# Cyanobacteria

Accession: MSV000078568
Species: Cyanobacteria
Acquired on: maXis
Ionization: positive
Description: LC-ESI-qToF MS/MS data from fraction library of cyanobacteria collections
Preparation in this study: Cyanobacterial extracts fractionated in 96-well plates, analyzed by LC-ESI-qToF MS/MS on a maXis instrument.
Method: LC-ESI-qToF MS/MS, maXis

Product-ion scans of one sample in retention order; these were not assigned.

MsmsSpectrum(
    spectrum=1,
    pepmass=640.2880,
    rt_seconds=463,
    msms=[(579.255, 1.00), (640.283, 0.60), (580.261, 0.41), (381.936, 0.38), (637.304, 0.34), (499.188, 0.33), (291.172, 0.32), (447.263, 0.32), (288.924, 0.31), (121.097, 0.31)]
)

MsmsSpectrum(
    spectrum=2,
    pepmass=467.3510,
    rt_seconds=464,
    msms=[(467.348, 1.00), (465.334, 0.12), (463.296, 0.07), (185.133, 0.05), (464.337, 0.05), (446.808, 0.04), (250.158, 0.04), (425.355, 0.03), (390.092, 0.03), (256.218, 0.03)]
)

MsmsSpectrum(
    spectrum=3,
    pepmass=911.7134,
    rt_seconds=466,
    msms=[(467.348, 1.00), (468.351, 0.29), (911.710, 0.15), (469.355, 0.09), (485.355, 0.04), (909.711, 0.04), (465.321, 0.03)]
)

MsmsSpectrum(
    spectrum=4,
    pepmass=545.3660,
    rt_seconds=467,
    msms=[(467.348, 1.00), (468.351, 0.38), (545.371, 0.14), (543.365, 0.07), (511.309, 0.06), (501.332, 0.06), (465.339, 0.05), (323.154, 0.05), (469.418, 0.05), (507.498, 0.05)]
)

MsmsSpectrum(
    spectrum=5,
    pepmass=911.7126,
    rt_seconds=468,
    msms=[(467.349, 1.00), (468.352, 0.36), (911.705, 0.10), (469.355, 0.08), (909.681, 0.03)]
)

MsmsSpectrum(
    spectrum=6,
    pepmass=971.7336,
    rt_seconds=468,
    msms=[(467.349, 1.00), (527.370, 0.97), (468.350, 0.43), (528.376, 0.36), (465.329, 0.32), (525.348, 0.21), (971.725, 0.17), (509.360, 0.16), (511.311, 0.12), (466.334, 0.11)]
)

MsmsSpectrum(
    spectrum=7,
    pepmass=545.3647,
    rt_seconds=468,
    msms=[(467.348, 1.00), (468.354, 0.43), (469.354, 0.13), (543.344, 0.11), (293.179, 0.08), (349.721, 0.08), (498.484, 0.08), (515.854, 0.08), (518.316, 0.07), (175.072, 0.07)]
)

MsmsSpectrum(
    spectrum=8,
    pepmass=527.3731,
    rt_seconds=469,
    msms=[(527.370, 1.00), (509.361, 0.23), (465.332, 0.14), (510.365, 0.10), (464.327, 0.04), (466.332, 0.04), (525.311, 0.04), (467.342, 0.03), (481.325, 0.02), (525.376, 0.02)]
)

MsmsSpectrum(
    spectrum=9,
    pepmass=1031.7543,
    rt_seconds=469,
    msms=[(527.369, 1.00), (528.376, 0.49), (509.359, 0.20), (465.333, 0.17), (529.377, 0.11), (525.351, 0.10), (510.363, 0.10), (1031.740, 0.09), (466.340, 0.08), (511.382, 0.06)]
)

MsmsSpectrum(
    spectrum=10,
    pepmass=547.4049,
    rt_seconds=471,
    msms=[(293.178, 1.00), (311.188, 0.50), (294.181, 0.23), (547.400, 0.14), (329.196, 0.11), (313.191, 0.10), (545.378, 0.08), (468.361, 0.06), (467.347, 0.06), (419.756, 0.05)]
)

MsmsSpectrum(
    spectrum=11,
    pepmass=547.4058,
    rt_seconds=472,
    msms=[(293.178, 1.00), (311.191, 0.37), (547.400, 0.17), (294.181, 0.15), (297.175, 0.13), (415.934, 0.11), (312.192, 0.10), (329.199, 0.09), (545.363, 0.08), (315.184, 0.08)]
)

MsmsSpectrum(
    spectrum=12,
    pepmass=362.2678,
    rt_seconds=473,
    msms=[(362.267, 1.00), (235.128, 0.15), (286.308, 0.12), (226.951, 0.06), (199.100, 0.06), (360.221, 0.05), (311.186, 0.05), (260.121, 0.05), (209.894, 0.05), (253.075, 0.05)]
)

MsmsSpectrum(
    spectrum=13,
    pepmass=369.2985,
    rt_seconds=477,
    msms=[(369.297, 1.00), (304.264, 0.11), (367.189, 0.08), (268.269, 0.08), (331.250, 0.08), (339.233, 0.08), (125.131, 0.07), (179.151, 0.07), (301.114, 0.07), (229.197, 0.07)]
)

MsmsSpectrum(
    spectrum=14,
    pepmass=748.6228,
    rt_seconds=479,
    msms=[(465.331, 1.00), (467.350, 0.60), (468.351, 0.47), (466.338, 0.43), (304.262, 0.23), (709.384, 0.15), (745.404, 0.12), (97.853, 0.10), (223.084, 0.09), (288.931, 0.09)]
)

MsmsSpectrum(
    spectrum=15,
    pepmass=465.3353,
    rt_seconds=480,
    msms=[(465.332, 1.00), (425.337, 0.16), (463.321, 0.12), (463.284, 0.10), (445.362, 0.07), (227.160, 0.05), (427.313, 0.05), (205.160, 0.05), (446.378, 0.04), (219.145, 0.04)]
)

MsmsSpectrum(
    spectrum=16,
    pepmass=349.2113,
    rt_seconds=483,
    msms=[(349.210, 1.00), (170.107, 0.07), (266.141, 0.07), (219.136, 0.06), (287.246, 0.06), (136.976, 0.06), (275.033, 0.06), (315.740, 0.06), (122.065, 0.06), (245.147, 0.06)]
)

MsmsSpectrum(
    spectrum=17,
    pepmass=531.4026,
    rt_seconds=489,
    msms=[(531.400, 1.00), (529.312, 0.12), (297.156, 0.10), (261.117, 0.09), (249.098, 0.08), (169.873, 0.08), (511.371, 0.08), (342.158, 0.07), (456.231, 0.07), (425.246, 0.07)]
)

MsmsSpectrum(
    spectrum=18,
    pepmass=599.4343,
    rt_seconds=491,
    msms=[(319.193, 1.00), (337.204, 0.41), (338.204, 0.29), (320.199, 0.25), (596.372, 0.10), (318.978, 0.09), (309.197, 0.07), (320.273, 0.07), (450.270, 0.07), (356.214, 0.06)]
)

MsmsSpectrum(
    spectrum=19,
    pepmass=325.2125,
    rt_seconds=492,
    msms=[(325.211, 1.00), (286.309, 0.02), (317.199, 0.02), (147.117, 0.02), (237.112, 0.01), (253.148, 0.01), (276.123, 0.01), (267.239, 0.01), (241.147, 0.01), (317.703, 0.01)]
)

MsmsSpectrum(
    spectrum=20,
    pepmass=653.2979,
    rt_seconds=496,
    msms=[(653.295, 1.00), (635.285, 0.09), (548.276, 0.08), (226.948, 0.06), (575.266, 0.06), (502.235, 0.05), (459.220, 0.05), (636.288, 0.03), (547.274, 0.03), (651.301, 0.03)]
)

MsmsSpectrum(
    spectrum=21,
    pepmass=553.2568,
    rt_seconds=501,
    msms=[(553.256, 1.00), (551.353, 0.09), (325.178, 0.07), (213.127, 0.05), (509.372, 0.05), (336.118, 0.05), (189.096, 0.05), (193.124, 0.05), (161.092, 0.04), (105.071, 0.04)]
)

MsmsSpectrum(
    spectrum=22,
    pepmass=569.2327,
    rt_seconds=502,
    msms=[(569.229, 1.00), (509.357, 0.08), (567.305, 0.06), (362.928, 0.06), (501.360, 0.05), (527.367, 0.05), (294.083, 0.05), (547.478, 0.05), (514.133, 0.04), (365.101, 0.04)]
)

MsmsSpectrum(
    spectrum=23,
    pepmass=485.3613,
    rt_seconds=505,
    msms=[(485.359, 1.00), (483.340, 0.15), (482.500, 0.08), (442.490, 0.07), (337.217, 0.07), (185.075, 0.07), (187.141, 0.07), (234.185, 0.07), (71.995, 0.06), (365.207, 0.06)]
)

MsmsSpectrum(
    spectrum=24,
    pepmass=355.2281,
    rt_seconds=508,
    msms=[(355.227, 1.00), (288.921, 0.23), (220.932, 0.18), (324.816, 0.11), (211.196, 0.09), (247.233, 0.09), (296.165, 0.09), (213.086, 0.09), (260.162, 0.09), (345.143, 0.09)]
)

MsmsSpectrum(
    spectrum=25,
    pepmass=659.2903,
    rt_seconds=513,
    msms=[(659.287, 1.00), (657.358, 0.09), (657.447, 0.03), (603.699, 0.03), (403.152, 0.03), (634.217, 0.03), (375.244, 0.03), (545.356, 0.03), (173.136, 0.02), (262.153, 0.02)]
)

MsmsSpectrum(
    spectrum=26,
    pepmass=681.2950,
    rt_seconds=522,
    msms=[(681.290, 1.00), (663.288, 0.28), (664.282, 0.24), (617.235, 0.11), (589.239, 0.10), (591.256, 0.09), (608.272, 0.08), (600.223, 0.08), (369.192, 0.07), (462.241, 0.07)]
)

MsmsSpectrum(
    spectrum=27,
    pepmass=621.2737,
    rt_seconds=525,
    msms=[(621.269, 1.00), (529.230, 0.17), (474.240, 0.17), (548.239, 0.15), (475.242, 0.12), (549.245, 0.10), (502.234, 0.10), (475.217, 0.09), (306.282, 0.09), (501.233, 0.09)]
)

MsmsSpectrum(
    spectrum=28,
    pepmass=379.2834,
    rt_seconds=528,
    msms=[(379.284, 1.00), (295.191, 0.27), (377.271, 0.17), (301.216, 0.17), (377.208, 0.13), (113.032, 0.11), (144.106, 0.10), (145.939, 0.10), (339.159, 0.10), (226.954, 0.09)]
)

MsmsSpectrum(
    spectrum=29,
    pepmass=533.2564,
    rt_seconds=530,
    msms=[(533.255, 1.00), (515.245, 0.89), (475.217, 0.23), (531.373, 0.22), (516.251, 0.21), (500.222, 0.18), (517.244, 0.15), (254.188, 0.13), (461.242, 0.13), (435.274, 0.12)]
)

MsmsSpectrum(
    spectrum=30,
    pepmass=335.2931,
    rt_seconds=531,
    msms=[(335.292, 1.00), (333.280, 0.12), (333.199, 0.07), (333.163, 0.06), (109.099, 0.04), (107.090, 0.04), (333.137, 0.04), (135.125, 0.03), (205.196, 0.03), (297.702, 0.03)]
)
